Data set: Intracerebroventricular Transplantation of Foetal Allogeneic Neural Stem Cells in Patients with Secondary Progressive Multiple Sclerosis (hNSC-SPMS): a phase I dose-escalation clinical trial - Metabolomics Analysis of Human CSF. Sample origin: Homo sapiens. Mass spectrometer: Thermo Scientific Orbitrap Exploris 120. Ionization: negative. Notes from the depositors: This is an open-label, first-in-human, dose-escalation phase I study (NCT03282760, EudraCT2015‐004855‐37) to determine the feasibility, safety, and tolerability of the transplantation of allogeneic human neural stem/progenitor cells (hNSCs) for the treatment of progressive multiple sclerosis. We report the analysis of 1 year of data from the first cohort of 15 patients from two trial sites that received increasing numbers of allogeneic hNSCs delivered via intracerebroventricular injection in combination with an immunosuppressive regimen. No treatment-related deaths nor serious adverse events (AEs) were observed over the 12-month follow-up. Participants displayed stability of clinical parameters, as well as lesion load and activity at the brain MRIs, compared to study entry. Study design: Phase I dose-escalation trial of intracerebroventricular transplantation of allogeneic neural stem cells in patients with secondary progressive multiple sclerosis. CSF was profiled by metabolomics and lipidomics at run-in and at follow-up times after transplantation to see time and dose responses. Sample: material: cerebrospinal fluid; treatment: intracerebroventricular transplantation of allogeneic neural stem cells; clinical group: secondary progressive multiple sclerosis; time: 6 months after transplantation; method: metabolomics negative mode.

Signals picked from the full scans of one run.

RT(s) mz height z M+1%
139 742.5388 9.2e4 - -
139 141.0169 7.5e5 - -
139 269.2122 5.1e5 - -
139 377.0390 2.9e5 - -
139 283.0496 2.7e5 - -
139 732.1161 1.6e5 - -
139 579.3575 1.2e5 - -
139 243.0357 3.2e5 - -
139 945.1828 3.0e5 1 59
139 377.2987 2.9e5 - -
139 792.5318 1.3e5 - -
139 171.1027 1.2e5 - -
139 835.1316 1.1e5 - -
139 242.0598 9.5e4 - -
139 307.2003 9.1e4 - -
139 348.2030 9.1e4 - -
139 561.0356 7.9e4 - -
140 499.0720 1.5e6 1 37
140 445.0848 9.8e5 1 36
140 463.0953 7.2e5 - -
140 705.0972 5.6e5 1 52
140 465.0921 1.7e5 - -
140 525.2014 9.3e4 - -
140 669.1205 1.1e6 1 46
140 221.1548 3.8e5 - -
140 333.1381 3.2e5 - -
140 358.9932 1.5e5 - -
140 277.0334 1.4e5 - -
140 342.1726 1.2e5 - -
140 427.1822 1.2e5 - -
140 168.9894 1.1e5 - -
140 126.9359 1.0e5 - -
140 221.0667 6.7e4 - -
140 403.0921 6.5e4 - -
140 185.1547 1.4e6 - -
140 417.3406 4.9e5 - -
140 136.8632 3.9e5 - -
140 449.2943 3.0e5 1 30
140 197.1547 2.8e5 - -
140 275.0364 2.3e5 - -
140 256.2364 1.7e5 - -
140 850.5603 1.5e5 - -
140 403.2702 1.3e5 - -
140 507.1214 1.2e5 - -
140 850.4905 1.1e5 - -
140 393.2958 9.9e4 - -
140 485.2710 8.5e4 - -
140 129.0194 7.4e4 - -
141 509.3619 8.3e5 - -
141 343.1710 6.9e5 - -
141 377.3003 2.9e5 - -
141 312.1721 2.3e5 - -
141 593.3731 2.1e5 1 46
141 465.3074 1.8e5 - -
141 367.2221 1.5e5 - -
141 392.3172 1.4e5 - -
141 298.1563 8.3e4 - -
141 534.3543 7.4e4 - -
141 485.0200 1.0e6 - -
141 134.8648 9.0e5 - -
141 509.0647 7.2e5 - -
141 333.2284 7.2e5 - -
141 487.0168 5.1e5 - -
141 495.0487 2.4e5 - -
141 943.1846 2.2e5 - -
141 659.0269 1.9e5 - -
141 355.2491 1.4e5 - -
141 729.0872 1.2e5 - -
141 611.3838 1.2e5 - -
141 381.1952 1.1e5 - -
141 118.9183 9.4e4 - -
141 831.5950 8.8e4 - -
141 594.8818 7.7e4 - -
141 507.0308 7.0e5 1 39
141 413.0154 5.7e5 - -
141 436.0412 4.1e5 - -
141 377.0387 3.6e5 - -
141 120.0316 2.8e5 - -
141 437.1278 2.7e5 - -
141 134.0472 1.2e5 - -
141 429.1798 1.1e5 - -
141 359.0105 1.1e5 - -
141 366.1678 8.4e4 - -
141 443.1958 7.8e4 - -
141 113.0244 7.1e4 - -
141 439.0688 4.5e5 1 23
141 372.0649 3.8e5 - -
141 450.0974 2.6e5 - -
141 368.2654 2.1e5 - -
141 127.8973 1.4e5 - -
141 84.9512 1.3e5 - -
141 653.0886 1.3e5 1 55
141 875.4931 1.2e5 - -
141 806.1041 9.5e4 - -
141 958.1492 6.8e4 - -
141 957.1507 6.5e4 - -
142 389.0401 4.5e5 1 42
142 515.0672 4.1e5 - -
142 342.1777 2.2e5 - -
142 517.0640 1.8e5 - -
142 237.0441 1.6e5 - -
142 179.0562 7.0e4 - -
142 339.1999 5.4e5 - -
142 515.4502 3.8e5 1 48
142 807.1350 3.2e5 1 65
142 789.1444 3.2e5 - -
142 511.3585 3.2e5 - -
142 804.1609 1.7e5 1 65
142 655.1591 1.6e5 - -
142 536.3808 1.3e5 - -
142 581.0497 1.2e5 - -
142 408.2685 1.1e5 - -
142 307.2002 7.7e4 - -
142 585.5280 6.5e4 - -
142 297.2436 4.3e5 - -
142 806.1349 3.9e5 - -
142 790.1450 2.9e5 1 62
142 803.1603 1.8e5 - -
142 670.1752 1.5e5 - -
142 418.3440 1.4e5 - -
142 160.0377 9.7e4 - -
142 344.1748 9.0e4 - -
142 224.8034 8.0e4 - -
142 464.1132 6.5e4 - -
142 523.0621 1.3e6 1 40
142 669.1751 1.8e5 - -
142 493.0331 1.6e5 - -
142 560.0394 1.5e5 - -
142 187.0612 7.3e4 - -
143 599.0602 5.7e5 1 53
143 635.0370 4.0e5 - -
143 510.3649 2.6e5 - -
143 512.3619 1.4e5 - -
143 445.1125 1.3e5 - -
143 66.0098 9.5e4 - -
143 287.9943 8.7e4 - -
143 519.1036 1.1e6 1 38
143 433.3170 8.5e5 1 28
143 645.1303 6.3e5 1 57
143 409.2726 5.5e5 - -
143 419.3015 5.0e5 - -
143 326.1878 1.9e5 - -
143 373.0625 1.4e5 - -
143 94.9808 1.2e5 - -
143 313.0422 1.0e5 - -
143 82.9541 3.9e5 - -
143 125.9003 2.6e5 - -
144 74.9908 9.4e5 - -
144 169.0343 7.9e5 - -
144 300.0257 7.1e5 1 15
144 99.9257 5.7e5 - -
144 649.0888 4.2e5 - -
144 87.0088 4.1e5 - -
144 167.0202 2.5e5 - -
144 236.0962 2.4e5 - -
144 721.1279 2.1e5 - -
144 767.5426 1.6e5 - -
144 277.1843 1.3e5 - -
144 450.0928 1.0e6 - -
144 80.9169 6.0e5 - -
144 247.0439 4.3e5 - -
144 477.1288 3.1e5 - -
144 359.0474 3.0e5 - -
144 282.9951 2.8e5 - -
144 881.0832 2.7e5 - -
144 150.9888 2.4e5 - -
144 774.5440 1.8e5 - -
144 163.0403 1.3e5 - -
144 595.1016 7.4e5 1 49
144 431.3012 6.5e5 - -
144 239.0775 2.0e5 - -
144 407.2570 4.7e5 - -
144 417.2856 4.3e5 - -
144 293.1793 1.5e5 - -
145 433.0665 1.4e6 - -
145 523.1164 1.4e6 - -
145 503.0651 1.2e6 - -
145 228.9661 1.2e6 - -
145 445.0847 1.1e6 1 36
145 302.0050 1.0e6 - -
145 581.0314 6.2e5 - -
145 92.0254 2.4e5 - -
145 581.1039 1.3e6 - -
145 539.0934 1.3e6 1 45
145 437.0249 1.1e6 - -
145 637.0337 1.1e6 - -
145 495.0488 9.6e5 1 32
145 387.0609 7.7e5 - -
145 453.0363 5.7e5 - -
145 451.0942 4.4e5 - -
145 525.0762 3.3e5 - -
145 467.0539 3.2e5 - -
145 232.9247 3.2e5 - -
145 583.1015 2.8e5 - -
145 507.1215 1.9e5 - -
146 359.0839 2.8e5 - -
146 101.0244 2.2e5 - -
146 728.1758 1.5e5 - -
146 389.0763 1.2e5 - -
146 389.1011 1.6e5 - -
